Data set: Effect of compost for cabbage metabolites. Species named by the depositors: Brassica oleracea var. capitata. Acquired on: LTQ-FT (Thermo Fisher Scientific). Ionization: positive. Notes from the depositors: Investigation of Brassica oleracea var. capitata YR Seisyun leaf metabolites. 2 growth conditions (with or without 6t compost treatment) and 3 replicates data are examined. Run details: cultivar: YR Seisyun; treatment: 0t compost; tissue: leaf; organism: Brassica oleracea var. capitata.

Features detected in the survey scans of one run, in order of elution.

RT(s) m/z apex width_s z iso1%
2425 1102.620 1.3e4 37 - -
2425 850.526 9.5e3 43 - -
2427 541.281 3.4e4 39 - -
2427 833.500 2.5e4 159 - -
2427 463.130 1.7e4 29 - -
2427 790.225 8.3e3 11 - -
2428 446.253 3.6e4 7 - -
2428 188.019 2.5e4 41 - -
2428 189.015 1.8e4 31 - -
2428 223.519 1.2e4 9 - -
2428 235.185 9.3e3 33 - -
2428 562.343 6.4e3 15 - -
2430 649.385 3.7e4 12 1 51
2430 790.202 1.5e4 12 - -
2430 846.395 1.5e4 9 - -
2430 574.491 9.6e3 23 - -
2430 599.385 8.1e3 16 - -
2432 299.149 2.1e4 9 - -
2432 551.330 7.4e3 31 - -
2432 792.221 6.2e3 11 - -
2434 532.348 3.4e4 11 - -
2434 432.243 2.4e4 14 - -
2434 515.321 2.2e4 9 - -
2434 460.269 2.0e4 11 - -
2434 1123.716 1.7e4 68 - -
2434 532.283 1.3e4 11 - -
2434 532.272 1.2e4 14 - -
2434 532.300 1.1e4 14 - -
2434 447.256 1.0e4 9 - -
2434 415.221 9.1e3 9 - -
2436 497.311 1.6e4 9 - -
2436 235.174 9.1e3 48 - -
2437 1101.766 8.5e3 14 - -
2437 377.049 8.0e3 12 - -
2439 1118.794 7.9e3 12 - -
2441 779.502 1.4e4 110 - -
2441 142.165 9.8e3 7 - -
2441 717.471 9.6e3 17 - -
2443 249.206 1.8e4 14 - -
2444 381.035 3.1e4 7 - -
